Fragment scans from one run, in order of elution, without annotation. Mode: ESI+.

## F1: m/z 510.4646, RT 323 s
ProductMz Abund (%)
-------------------
59.0632   11.9
184.0712  6.3
469.3641  100.0
475.4594  3.5
475.4789  3.5
492.3382  5.6
493.3980  4.2
493.4111  5.3
493.4727  8.5
510.4584  80.3

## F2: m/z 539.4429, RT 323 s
ProductMz Abund (%)
-------------------
59.0632   23.5
88.1116   15.3
261.1118  6.7
401.3482  5.5
419.3416  4.4
445.3734  6.2
521.4435  5.4
522.4020  7.0
522.4223  19.9
539.4392  100.0

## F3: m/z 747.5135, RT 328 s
ProductMz Abund (%)
-------------------
184.0731  17.9
301.1395  80.2
469.3635  48.6
575.4991  42.3
689.5567  100.0
747.5176  62.8

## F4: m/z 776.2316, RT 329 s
ProductMz Abund (%)
-------------------
184.0720  11.6
281.0513  13.0
355.0706  26.5
371.1004  29.1
429.0867  14.6
445.1223  12.9
593.4533  27.6
717.4465  33.5
741.1938  13.8
776.2313  100.0

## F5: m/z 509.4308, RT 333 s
ProductMz Abund (%)
-------------------
59.0626   19.5
262.2563  11.8
263.2554  21.4
281.2665  8.2
409.3278  17.2
449.3847  8.3
451.3708  11.1
491.4748  30.8
492.4380  9.1
509.4301  100.0

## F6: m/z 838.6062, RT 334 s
ProductMz Abund (%)
-------------------
184.0726  11.9
780.5526  100.0
838.5973  45.0

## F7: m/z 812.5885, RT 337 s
ProductMz Abund (%)
-------------------
184.0720  16.6
337.2740  3.7
601.5161  8.0
619.5294  5.2
626.5270  3.4
627.5291  31.3
671.5007  42.2
754.5380  97.3
804.5615  5.6
812.5898  100.0

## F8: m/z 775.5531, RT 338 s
ProductMz Abund (%)
-------------------
184.0734  8.5
339.2881  61.1
600.5116  2.0
634.4922  19.1
715.4883  1.9
730.5423  4.8
754.5262  2.3
757.5461  4.0
775.5607  100.0

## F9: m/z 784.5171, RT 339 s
ProductMz Abund (%)
-------------------
184.0729  37.7
185.0771  10.0
186.0780  7.3
219.1742  99.5
313.2744  9.0
599.5046  100.0
625.5151  5.0
643.4684  35.7
741.4468  17.6
766.5362  9.5

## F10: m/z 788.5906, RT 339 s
ProductMz Abund (%)
-------------------
184.0727  17.1
647.5035  20.1
730.5400  100.0
780.5547  7.5
788.5887  65.3

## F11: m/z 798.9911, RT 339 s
ProductMz Abund (%)
-------------------
184.0716  50.9
327.2904  8.8
341.3052  8.7
392.2941  6.7
613.5179  42.3
614.5211  100.0
624.5197  10.1
626.5297  10.5
627.5331  13.0
781.5369  6.1

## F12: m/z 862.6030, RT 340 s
ProductMz Abund (%)
-------------------
184.0734  10.5
804.5546  100.0
862.6048  29.2

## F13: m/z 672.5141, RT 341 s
ProductMz Abund (%)
-------------------
105.0705  3.0
291.2098  3.6
309.2221  5.8
311.2589  40.9
401.2730  7.7
427.3117  4.5
509.4568  3.2
637.4819  47.6
655.4429  57.4
672.5195  100.0

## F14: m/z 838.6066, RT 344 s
ProductMz Abund (%)
-------------------
184.0731  12.2
653.5412  12.6
780.5527  100.0
830.5635  8.6
838.5977  34.6

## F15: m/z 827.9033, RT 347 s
ProductMz Abund (%)
-------------------
184.0733  100.0
643.4734  15.2
644.4727  56.1
645.4847  60.5
768.4658  49.9
769.4754  42.9
802.5452  16.7
803.5334  16.2
807.5728  23.3
809.5864  66.7

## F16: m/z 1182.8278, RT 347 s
ProductMz Abund (%)
-------------------
184.0708  20.7
756.5538  34.8
757.5660  18.7
778.5430  46.0
779.5388  19.4
780.5430  28.0
803.5611  17.5
830.5480  30.9
852.5400  18.9
1182.8221 100.0

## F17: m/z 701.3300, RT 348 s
ProductMz Abund (%)
-------------------
184.0721  100.0
339.2849  7.0
340.2931  5.2
415.3480  11.6
532.3961  8.7
560.4540  4.5
666.5068  22.8
666.5242  14.6
683.5789  4.9
684.5226  14.0

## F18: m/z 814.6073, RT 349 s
ProductMz Abund (%)
-------------------
184.0726  14.0
629.5421  6.6
673.5087  18.3
756.5534  100.0
806.5685  9.6

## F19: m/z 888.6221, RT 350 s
ProductMz Abund (%)
-------------------
184.0732  8.5
341.3060  5.6
342.3088  4.8
627.5352  15.2
628.5380  100.0
830.5715  95.2

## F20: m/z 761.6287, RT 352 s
ProductMz Abund (%)
-------------------
184.0725  20.2
621.4857  100.0
703.5692  63.3

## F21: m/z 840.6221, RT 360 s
ProductMz Abund (%)
-------------------
184.0725  11.8
782.5682  100.0
840.6171  21.1

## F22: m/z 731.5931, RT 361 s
ProductMz Abund (%)
-------------------
124.9992  1.1
184.0734  33.9
185.0773  5.9
186.0774  1.4
731.5887  100.0

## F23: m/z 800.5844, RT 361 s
ProductMz Abund (%)
-------------------
184.0725  10.0
478.3167  3.7
520.3434  1.0
627.5269  3.9
628.5246  10.2
659.4997  2.9
771.5511  0.8
772.5904  1.6
794.5665  1.2
800.5779  100.0

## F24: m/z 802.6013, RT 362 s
ProductMz Abund (%)
-------------------
184.0740  100.0
219.1715  32.1
219.1801  16.6
220.1737  14.2
619.4787  26.9
647.5120  26.0
743.4628  27.5
744.5447  53.6
744.5750  23.8
782.5658  84.0

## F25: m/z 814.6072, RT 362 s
ProductMz Abund (%)
-------------------
184.0726  15.8
627.5362  5.6
628.5354  9.0
629.5422  40.2
673.5198  61.0
756.5511  29.1
806.5699  100.0

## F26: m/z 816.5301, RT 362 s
ProductMz Abund (%)
-------------------
184.0728  42.4
185.0742  5.6
627.5339  88.9
675.5265  28.0
758.5797  6.4
799.5552  13.3
806.5782  40.0
807.5725  100.0
808.5741  74.0
809.5859  30.1

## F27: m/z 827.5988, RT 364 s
ProductMz Abund (%)
-------------------
86.0603   3.2
184.0741  8.4
341.3054  6.9
550.3224  3.4
627.5336  100.0
628.5341  6.7
645.4855  20.9
769.4727  17.4
806.5589  16.6
810.5674  52.3

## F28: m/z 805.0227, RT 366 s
ProductMz Abund (%)
-------------------
184.0725  100.0
185.0737  9.1
496.3388  3.9
604.5383  3.1
605.5441  3.4
622.4933  5.2
746.4922  3.7
782.5840  8.9
784.5895  6.6
787.6018  3.5

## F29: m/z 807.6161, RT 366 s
ProductMz Abund (%)
-------------------
86.0973   4.8
124.9999  11.4
184.0726  100.0
184.8570  6.3
184.9611  5.2
185.0746  39.5
496.3398  3.4
497.3439  4.0
804.9996  26.9

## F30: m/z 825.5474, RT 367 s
ProductMz Abund (%)
-------------------
184.0731  3.6
478.3271  12.9
479.3357  2.2
550.3298  10.8
551.3358  2.4
623.4955  2.8
697.4033  2.6
772.5320  3.3
809.5964  2.1
825.5433  100.0

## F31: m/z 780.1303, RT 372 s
ProductMz Abund (%)
-------------------
184.0728  44.3
185.0763  5.0
575.5023  3.8
597.4864  16.1
721.4783  19.6
758.5674  63.6
759.5718  100.0
760.5745  56.7
761.5795  6.0

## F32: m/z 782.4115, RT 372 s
ProductMz Abund (%)
-------------------
86.0977   4.5
125.0000  10.2
184.0727  100.0
184.8570  7.6
184.9624  5.5
185.0651  5.1
185.1678  5.3
496.3403  9.0
526.3297  3.9
780.0771  24.1

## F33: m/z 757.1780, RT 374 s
ProductMz Abund (%)
-------------------
184.0729  100.0
185.0759  10.8
496.3405  3.5
616.5378  3.1
627.5354  3.9
628.5164  3.4

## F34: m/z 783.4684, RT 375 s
ProductMz Abund (%)
-------------------
124.9996  7.2
184.0725  100.0
185.0752  41.1
781.0770  11.8

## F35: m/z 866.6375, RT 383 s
ProductMz Abund (%)
-------------------
184.0740  10.2
783.5730  6.5
808.5878  100.0
866.6346  26.8

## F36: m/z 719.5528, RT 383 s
ProductMz Abund (%)
-------------------
184.0723  14.0
575.5026  3.4
576.5064  29.3
577.5100  20.7
578.5125  100.0

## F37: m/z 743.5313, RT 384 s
ProductMz Abund (%)
-------------------
314.2785  4.5
315.2782  3.3
600.5044  21.0
601.5100  18.1
602.5145  100.0
743.5339  92.6

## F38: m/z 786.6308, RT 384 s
ProductMz Abund (%)
-------------------
124.9998  6.4
184.0727  100.0
185.0755  54.5
186.0773  27.0
784.0819  11.5

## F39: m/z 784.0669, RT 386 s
ProductMz Abund (%)
-------------------
86.0977   4.5
124.9998  10.7
184.0724  100.0
184.8565  6.2
184.9601  5.9
185.0672  4.9
185.1670  4.8
496.3393  8.1
528.3441  3.7
782.0856  23.0

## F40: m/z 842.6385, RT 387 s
ProductMz Abund (%)
-------------------
184.0732  11.6
784.5859  100.0
842.6371  21.5

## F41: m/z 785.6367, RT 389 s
ProductMz Abund (%)
-------------------
86.0971   4.2
124.9991  10.1
184.0717  100.0
184.9599  5.2
185.0742  38.5
496.3384  3.3
497.3409  3.9
783.0854  17.8

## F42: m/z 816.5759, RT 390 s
ProductMz Abund (%)
-------------------
184.0727  5.1
675.5346  100.0
758.5660  10.7

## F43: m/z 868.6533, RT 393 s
ProductMz Abund (%)
-------------------
184.0729  10.2
785.5894  5.9
810.6031  100.0
868.6533  22.4

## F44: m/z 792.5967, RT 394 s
ProductMz Abund (%)
-------------------
184.0731  13.2
365.3053  6.4
651.5325  100.0
734.5699  32.5

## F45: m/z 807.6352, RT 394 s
ProductMz Abund (%)
-------------------
184.0734  100.0
185.0761  12.9
624.5079  4.9
748.4962  6.2

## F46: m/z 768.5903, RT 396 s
ProductMz Abund (%)
-------------------
184.0730  29.4
625.5197  5.8
626.5228  8.1
627.5276  74.5
768.5807  100.0

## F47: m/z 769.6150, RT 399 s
ProductMz Abund (%)
-------------------
184.0734  15.9
627.5338  8.1
628.5386  100.0
760.5828  10.3
761.5898  10.2

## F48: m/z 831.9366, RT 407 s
ProductMz Abund (%)
-------------------
184.0733  32.3
627.5334  8.1
649.5144  90.4
773.5068  100.0
810.5967  71.5
811.6031  84.9
812.6108  20.8

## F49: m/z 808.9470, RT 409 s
ProductMz Abund (%)
-------------------
184.0729  100.0
625.5144  23.4
749.5107  31.2
750.5075  11.4
773.5289  7.4
786.6000  23.9
787.6178  20.4
788.5921  11.2
788.6125  9.1
789.6107  12.9

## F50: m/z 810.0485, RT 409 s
ProductMz Abund (%)
-------------------
86.0973   4.5
124.9998  10.9
184.0725  100.0
184.8564  6.8
184.9611  5.6
185.0656  4.0
185.1673  5.5
524.3722  10.3
526.3300  4.3
808.0206  28.4

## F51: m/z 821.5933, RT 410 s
ProductMz Abund (%)
-------------------
184.0720  29.9
526.3305  5.8
649.5197  18.1
652.5442  42.5
773.5013  8.5
774.4974  3.9
810.6028  94.2
811.6117  35.4
813.5959  10.8
821.5909  100.0

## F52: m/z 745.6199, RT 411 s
ProductMz Abund (%)
-------------------
184.0726  21.6
603.5349  6.9
604.5378  94.4
745.6125  100.0

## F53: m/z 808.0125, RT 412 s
ProductMz Abund (%)
-------------------
146.9822  5.7
184.0734  86.8
185.0773  8.6
603.5382  15.5
625.5192  60.2
653.5510  4.4
749.5106  73.5
786.6009  69.1
787.6010  100.0
788.6091  46.5

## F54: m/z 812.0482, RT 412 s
ProductMz Abund (%)
-------------------
125.0004  6.6
184.0736  100.0
185.0766  34.3
186.0783  9.0
810.0177  4.0

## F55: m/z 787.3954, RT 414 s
ProductMz Abund (%)
-------------------
86.0978   4.2
125.0003  9.4
184.0730  100.0
184.9613  5.8
185.0753  38.2
524.3700  3.7
525.3727  5.3
785.0939  21.8

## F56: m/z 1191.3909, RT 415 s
ProductMz Abund (%)
-------------------
184.0740  7.8
651.5331  9.9
786.5959  100.0
787.6047  31.1
788.6125  5.1
808.5854  17.5
809.5804  23.0
810.5940  43.5
811.6003  11.4
1191.3893 19.4

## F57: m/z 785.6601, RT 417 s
ProductMz Abund (%)
-------------------
184.0734  100.0
185.0765  3.5

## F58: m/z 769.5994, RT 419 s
ProductMz Abund (%)
-------------------
341.3041  15.3
342.3081  14.7
627.5323  29.4
628.5348  100.0
630.1788  3.7

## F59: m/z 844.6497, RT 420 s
ProductMz Abund (%)
-------------------
184.0737  11.2
786.5999  100.0
844.6530  19.1

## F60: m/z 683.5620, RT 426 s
ProductMz Abund (%)
-------------------
311.2363  9.3
312.2420  9.1
337.2752  95.8
338.2782  100.0
361.2738  11.0
362.2781  12.7
385.2745  15.6
386.2779  23.2
648.5074  34.2
666.5179  56.7

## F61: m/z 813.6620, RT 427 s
ProductMz Abund (%)
-------------------
86.0977   3.8
124.9999  9.3
184.0725  100.0
184.9606  5.4
185.0752  37.2
524.3710  3.8
525.3741  4.7
811.0269  22.0

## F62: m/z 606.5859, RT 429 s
ProductMz Abund (%)
-------------------
233.1897  5.4
259.2065  3.7
307.2274  3.8
313.2747  35.5
333.2444  6.3
339.2887  100.0
571.4722  46.4
589.4810  15.4

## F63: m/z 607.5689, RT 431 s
ProductMz Abund (%)
-------------------
261.2214  3.6
309.2424  3.2
311.2586  32.5
313.2743  21.2
335.2586  19.3
337.2745  46.5
339.2889  15.1
340.2945  8.9
573.4892  100.0
591.4979  27.1

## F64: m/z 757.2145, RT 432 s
ProductMz Abund (%)
-------------------
184.0738  100.0
185.0759  16.7
577.5779  14.9
595.5716  5.5
601.5200  16.0
614.5627  22.2
615.5662  21.9
616.5670  96.6
739.6202  15.0
739.6771  4.9

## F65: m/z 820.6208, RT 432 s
ProductMz Abund (%)
-------------------
184.0737  21.5
679.5667  40.3
762.6012  88.9
820.6147  100.0

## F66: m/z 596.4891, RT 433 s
ProductMz Abund (%)
-------------------
297.2428  4.6
299.2582  22.2
311.2588  38.5
323.2225  32.8
325.2743  46.6
337.2746  21.4
339.2897  6.9
561.4875  100.0
579.4663  37.4

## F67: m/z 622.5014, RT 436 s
ProductMz Abund (%)
-------------------
249.1845  4.1
323.2229  59.1
549.2583  4.4
587.4757  3.5
605.3164  10.5
605.4764  65.0
622.5020  100.0

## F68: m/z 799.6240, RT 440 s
ProductMz Abund (%)
-------------------
184.0737  14.3
656.5692  20.5
657.5707  19.5
658.5762  100.0
788.6190  20.6
789.6180  6.8

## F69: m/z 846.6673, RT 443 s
ProductMz Abund (%)
-------------------
184.0733  10.7
788.6172  100.0
846.6669  25.1

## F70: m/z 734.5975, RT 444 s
ProductMz Abund (%)
-------------------
184.0727  55.7
293.2270  5.3
311.2360  7.9
385.2720  34.3
387.2882  16.5
389.3041  100.0
573.4879  5.1
593.5490  13.2
699.5307  13.0
717.5461  41.9

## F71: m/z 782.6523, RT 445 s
ProductMz Abund (%)
-------------------
184.0728  100.0
262.2531  4.3
264.2680  11.9
584.5763  7.6
599.4951  3.2
602.5846  30.3
620.5986  3.6
641.5602  34.3
723.4947  5.8
764.6383  57.4

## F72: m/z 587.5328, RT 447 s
ProductMz Abund (%)
-------------------
312.2615  9.7
313.2675  15.1
314.2753  16.1
315.2789  13.5
316.2820  6.6
550.4946  7.1
551.4962  4.4
552.4985  100.0
570.5128  5.3
587.5302  39.5

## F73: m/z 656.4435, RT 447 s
ProductMz Abund (%)
-------------------
309.0473  45.7
311.2545  100.0
313.2759  83.0
339.2908  40.7
383.2733  33.4
385.2692  28.6
591.3816  70.7
621.4703  39.8
638.6117  71.1
639.4395  40.0

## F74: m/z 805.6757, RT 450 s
ProductMz Abund (%)
-------------------
143.1538  2.9
184.0730  27.8
185.0754  1.0
413.3050  1.0
414.3076  1.4
576.5010  1.0
622.4920  0.9
664.5807  0.9
746.4826  1.2
805.6701  100.0

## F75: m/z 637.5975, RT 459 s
ProductMz Abund (%)
-------------------
263.2366  10.3
264.2404  8.0
337.2720  62.9
338.2758  57.1
339.2878  60.4
340.2914  57.9
528.4861  5.6
601.5192  5.8
602.5200  100.0
620.5309  32.9

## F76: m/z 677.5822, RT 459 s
ProductMz Abund (%)
-------------------
59.0627   27.6
327.2946  1.0
579.5287  4.8
617.1871  4.2
660.5485  1.0
677.5818  100.0

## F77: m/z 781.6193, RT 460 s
ProductMz Abund (%)
-------------------
184.0726  4.9
389.3060  79.4
390.3095  100.0
392.2932  42.5
393.2961  36.6
512.3132  5.3
513.3157  7.1
639.5748  4.2
640.5755  52.8
763.5831  6.8

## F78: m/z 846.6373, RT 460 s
ProductMz Abund (%)
-------------------
184.0733  17.2
661.6076  2.8
787.6637  2.9
788.5856  2.9
788.6631  50.4
846.6389  100.0

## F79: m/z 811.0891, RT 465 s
ProductMz Abund (%)
-------------------
184.0734  100.0
185.0774  10.5
626.5826  4.7
627.5880  24.4
628.5935  20.4
750.5717  3.9
751.5754  33.6
752.5825  47.5

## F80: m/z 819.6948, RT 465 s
ProductMz Abund (%)
-------------------
184.0726  16.9
522.3943  0.9
545.3793  1.2
546.3822  2.0
576.4974  1.0
612.6045  1.0
636.6235  1.6
760.6221  4.4
761.5894  5.8
819.6873  100.0

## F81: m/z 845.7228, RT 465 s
ProductMz Abund (%)
-------------------
184.0730  19.8
787.5926  4.4
787.6675  100.0

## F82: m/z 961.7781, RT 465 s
ProductMz Abund (%)
-------------------
184.0722  13.4
576.5047  4.7
787.6678  85.3
961.7716  100.0

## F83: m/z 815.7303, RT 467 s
ProductMz Abund (%)
-------------------
124.9999  3.2
184.0731  100.0
185.0763  34.5
186.0776  12.7
797.6782  9.6
813.0859  4.6

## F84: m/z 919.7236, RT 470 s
ProductMz Abund (%)
-------------------
575.5017  4.6
576.5059  5.9
592.5021  2.2
628.4557  2.4
641.5106  7.0
646.4769  5.3
866.6922  4.9
884.7032  13.3
902.7107  5.7
919.7308  100.0

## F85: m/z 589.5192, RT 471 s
ProductMz Abund (%)
-------------------
313.2749  9.8
314.2780  26.5
315.2811  30.7
316.2819  17.5
552.5099  6.3
553.5111  4.6
554.5143  100.0
572.5246  5.9
589.5254  98.9

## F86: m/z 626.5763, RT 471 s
ProductMz Abund (%)
-------------------
326.2775  5.7
327.2866  11.0
328.2932  11.8
329.2967  7.2
337.2723  5.6
338.2756  10.4
339.2852  11.6
340.2923  5.8
591.5256  100.0
609.5377  5.6

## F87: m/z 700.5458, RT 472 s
ProductMz Abund (%)
-------------------
325.2778  14.0
353.3037  30.0
355.2841  45.9
387.2880  33.2
427.2800  14.2
427.3280  18.2
579.5264  17.2
618.5151  80.9
665.5530  41.8
683.5556  100.0

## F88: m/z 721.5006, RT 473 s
ProductMz Abund (%)
-------------------
59.0629   2.8
422.3021  3.5
447.3143  3.4
577.5191  2.1
578.5137  2.7
579.5360  2.5
580.5434  22.5
606.5464  2.6
703.5862  2.3
721.5081  100.0

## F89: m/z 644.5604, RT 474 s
ProductMz Abund (%)
-------------------
293.2257  11.8
311.2370  25.7
313.2739  5.6
385.2723  23.0
577.5195  9.0
580.5952  4.6
609.5197  24.5
626.5927  16.9
627.5310  73.7
644.5696  100.0

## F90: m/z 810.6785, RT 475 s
ProductMz Abund (%)
-------------------
184.0732  100.0
264.2692  16.0
612.6052  10.4
627.5871  10.0
630.6191  33.0
648.6318  4.7
669.6095  4.6
751.5822  21.6
792.6724  67.9
808.0246  4.4

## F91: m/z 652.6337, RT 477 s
ProductMz Abund (%)
-------------------
59.0630   6.6
353.2677  7.7
355.2853  7.1
379.2820  12.5
381.3000  16.7
575.5058  14.7
617.5400  22.8
634.6121  19.4
635.5464  7.3
652.6260  100.0

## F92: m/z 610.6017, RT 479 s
ProductMz Abund (%)
-------------------
263.2371  3.9
311.2585  11.0
313.2744  48.4
337.2729  44.0
339.2902  13.5
575.5048  100.0
593.5128  7.0

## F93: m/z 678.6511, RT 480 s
ProductMz Abund (%)
-------------------
59.0631   9.3
197.0813  4.4
339.2889  7.0
603.5309  8.8
643.5628  9.7
660.6331  4.9
661.4711  3.4
661.5193  8.0
661.5724  6.3
678.6495  100.0

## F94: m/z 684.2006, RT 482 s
ProductMz Abund (%)
-------------------
207.0333  2.5
221.0857  5.4
267.0010  2.6
281.0508  3.6
339.2897  3.1
341.0183  19.0
355.0715  12.2
400.9837  2.8
429.0886  32.1
684.2038  100.0

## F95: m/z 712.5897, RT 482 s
ProductMz Abund (%)
-------------------
293.2273  3.8
311.2366  5.3
367.3224  49.1
385.2800  7.9
439.3325  29.8
551.5034  18.1
577.5204  9.3
677.5489  13.0
695.5652  14.5
712.5945  100.0

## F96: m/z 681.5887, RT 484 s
ProductMz Abund (%)
-------------------
440.2077  3.1
495.2674  6.1
496.2681  14.9
551.3311  4.4
552.3320  20.7
607.3918  4.2
608.3959  30.1
664.4596  100.0

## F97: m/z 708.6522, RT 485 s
ProductMz Abund (%)
-------------------
88.0772   5.8
88.1133   33.6
336.1875  7.4
409.2939  6.0
435.2995  5.2
602.5765  4.4
648.4511  9.7
675.4882  10.5
691.5864  4.2
708.6476  100.0

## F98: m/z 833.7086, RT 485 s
ProductMz Abund (%)
-------------------
184.0726  31.3
578.5222  3.2
604.5406  1.1
649.5082  1.3
650.5160  7.7
670.6632  1.2
671.6617  2.6
774.5106  10.3
798.6426  1.3
833.7024  100.0

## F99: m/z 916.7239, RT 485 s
ProductMz Abund (%)
-------------------
575.4976  20.1
601.4404  3.6
603.5359  8.6
619.4586  3.5
625.4406  4.2
638.5677  11.1
643.4631  7.9
881.6882  13.3
899.6913  24.4
916.7153  100.0

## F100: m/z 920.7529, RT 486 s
ProductMz Abund (%)
-------------------
575.4991  4.1
577.5159  15.9
603.4620  5.7
629.4790  9.0
642.5807  3.2
647.4827  2.3
867.7082  10.4
885.7158  22.5
903.7321  5.8
920.7474  100.0

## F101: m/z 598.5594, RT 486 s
ProductMz Abund (%)
-------------------
238.2538  2.3
266.2833  3.8
286.2567  5.5
297.2614  3.6
304.2679  2.3
314.2872  10.1
332.2986  3.9
550.5586  4.0
580.5533  30.2
598.5618  100.0

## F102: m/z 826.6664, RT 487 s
ProductMz Abund (%)
-------------------
184.0735  5.4
197.0803  10.9
467.3351  2.1
493.3549  5.0
577.5159  2.9
685.6158  7.0
767.6027  1.7
791.6068  2.5
809.6099  17.9
826.6555  100.0

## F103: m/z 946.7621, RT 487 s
ProductMz Abund (%)
-------------------
575.5072  6.0
577.5200  5.8
603.5347  6.4
629.4769  7.0
647.4880  2.3
655.4899  3.3
893.7280  12.0
911.7332  21.2
929.7466  7.6
946.7631  100.0

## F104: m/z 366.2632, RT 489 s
ProductMz Abund (%)
-------------------
88.1132   100.0
366.2664  23.4

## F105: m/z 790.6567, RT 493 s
ProductMz Abund (%)
-------------------
184.0735  7.4
491.3709  12.6
493.3890  19.7
517.3884  33.5
519.4033  5.9
575.5027  20.2
601.5190  5.1
649.5186  5.8
773.6261  10.8
790.6480  100.0

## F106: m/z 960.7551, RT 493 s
ProductMz Abund (%)
-------------------
551.5068  2.6
575.5020  13.1
577.5165  10.0
786.5943  3.5
891.7061  2.3
907.7062  2.1
909.7157  2.4
925.7070  4.6
943.7338  2.6
960.7505  100.0

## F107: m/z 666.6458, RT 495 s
ProductMz Abund (%)
-------------------
341.3025  14.9
342.3086  22.9
364.2920  18.2
365.2966  14.3
369.2996  20.6
393.3007  26.6
395.3163  16.1
575.5010  28.3
631.5580  100.0
649.5673  43.8

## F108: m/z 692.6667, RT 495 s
ProductMz Abund (%)
-------------------
339.2876  15.3
340.2965  21.3
364.2907  9.7
368.3249  9.5
392.3222  16.1
393.3301  14.1
414.2706  11.3
577.5186  33.7
657.5707  100.0
675.5800  85.8

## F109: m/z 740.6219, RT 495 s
ProductMz Abund (%)
-------------------
282.2789  3.1
367.3205  3.2
467.3722  39.4
551.5031  13.9
579.5283  3.7
599.5031  16.7
625.5128  2.7
705.5857  5.9
723.5898  14.5
740.6271  100.0

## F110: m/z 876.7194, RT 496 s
ProductMz Abund (%)
-------------------
184.0726  3.7
547.4719  2.5
575.5043  3.4
577.4531  3.1
577.5195  23.1
603.5359  17.1
818.7110  2.3
841.6931  8.4
859.6813  3.4
876.7194  100.0

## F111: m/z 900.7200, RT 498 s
ProductMz Abund (%)
-------------------
293.2122  5.2
573.4874  14.8
575.5045  5.6
601.5173  2.9
603.4614  21.5
627.4576  7.2
629.4760  30.2
865.6951  23.8
883.7017  23.1
900.7219  100.0

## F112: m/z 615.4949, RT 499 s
ProductMz Abund (%)
-------------------
313.2747  29.0
314.2780  29.5
341.3061  29.2
342.3097  36.5
580.5386  100.0
598.5471  7.9

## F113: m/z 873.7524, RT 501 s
ProductMz Abund (%)
-------------------
184.0734  14.2
576.5099  5.8
786.6003  9.0
815.6993  100.0
838.6633  3.3
855.7175  3.8
856.7004  3.8

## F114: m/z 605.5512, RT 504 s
ProductMz Abund (%)
-------------------
252.2688  3.3
253.2719  2.5
264.2687  26.9
265.2716  24.4
282.2794  5.0
283.2827  4.3
575.5974  3.2
587.5948  11.1
603.6351  1.6
605.5598  100.0

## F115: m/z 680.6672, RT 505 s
ProductMz Abund (%)
-------------------
59.0631   22.6
381.2993  10.8
409.3309  3.8
495.2651  9.7
551.3267  10.6
575.5016  2.9
604.6012  8.5
607.3922  15.1
663.4539  42.8
680.6646  100.0

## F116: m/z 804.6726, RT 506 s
ProductMz Abund (%)
-------------------
184.0735  7.7
503.3748  6.7
505.3882  58.9
507.4034  8.0
531.4030  23.2
577.5168  6.1
603.5357  13.2
621.4881  5.4
787.6425  32.5
804.6746  100.0

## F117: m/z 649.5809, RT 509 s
ProductMz Abund (%)
-------------------
252.2674  3.1
264.2683  30.7
265.2715  24.3
282.2788  5.3
283.2807  4.2
367.3197  3.5
601.6105  4.2
613.6105  17.3
631.6199  100.0

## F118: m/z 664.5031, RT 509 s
ProductMz Abund (%)
-------------------
339.2892  18.4
341.3050  35.9
363.2922  13.9
365.3031  14.0
495.2642  16.2
496.2668  33.4
552.3314  40.0
608.3939  45.9
629.5435  100.0
647.5575  27.6

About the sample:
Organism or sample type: Mus musculus
Genotype: wild type
Method: QTOF positive mode
Medium: high fat diet for 10 weeks
Material: liver
Data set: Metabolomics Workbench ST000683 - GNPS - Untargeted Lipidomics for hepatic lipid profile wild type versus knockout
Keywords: Metabolomics Workbench, ST000683, MS analysis
